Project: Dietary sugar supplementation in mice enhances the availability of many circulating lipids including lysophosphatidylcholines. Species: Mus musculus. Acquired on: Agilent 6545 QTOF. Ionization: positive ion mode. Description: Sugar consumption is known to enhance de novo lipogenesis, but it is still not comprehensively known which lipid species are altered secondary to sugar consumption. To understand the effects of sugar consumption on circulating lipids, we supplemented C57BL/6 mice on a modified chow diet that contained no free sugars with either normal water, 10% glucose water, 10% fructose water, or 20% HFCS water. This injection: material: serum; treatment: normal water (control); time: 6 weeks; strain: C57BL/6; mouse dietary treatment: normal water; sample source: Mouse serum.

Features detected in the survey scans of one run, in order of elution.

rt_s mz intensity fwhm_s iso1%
1332 895.7 2.0e3 5 61
1332 949.8 4.7e2 4 -
1332 962.8 3.9e2 6 -
1332 284.3 3.7e2 3 -
1332 939.7 3.7e2 4 -
1332 893.7 3.2e2 5 -
1333 687.6 9.0e2 6 51
1333 938.7 4.6e2 2 -
1333 885.6 3.1e2 4 -
1334 748.5 2.8e2 2 -
1336 283.3 8.4e2 14 -
1336 752.7 7.2e2 5 52
1336 959.7 5.2e2 6 -
1337 1022.8 1.0e3 2 -
1337 1057.7 5.7e2 8 -
1337 929.7 5.4e2 9 -
1338 822.7 6.1e2 6 60
1338 1007.8 4.1e2 9 -
1338 679.6 1.4e3 5 47
1338 1039.7 1.0e3 7 70
1338 1023.8 9.8e2 4 -
1338 1008.8 6.6e2 6 62
1338 910.8 5.0e2 6 69
1339 1040.7 7.9e2 7 39
1339 928.7 6.3e2 10 -
1339 621.5 4.0e2 3 -
1339 197.1 3.8e2 4 -
1339 654.6 3.4e2 6 -
1339 882.7 2.0e3 6 64
1339 795.6 1.4e3 5 63
1339 776.7 3.1e2 2 -
1340 1042.8 1.6e3 5 85
1340 1056.7 8.4e2 7 -
1340 1029.7 8.5e2 8 -
1340 818.6 4.2e2 4 -
1341 788.7 9.5e2 4 70
1341 945.7 4.0e2 6 -
1341 973.8 3.8e2 5 -
1341 923.7 1.7e3 8 -
1341 1100.9 4.0e2 3 87
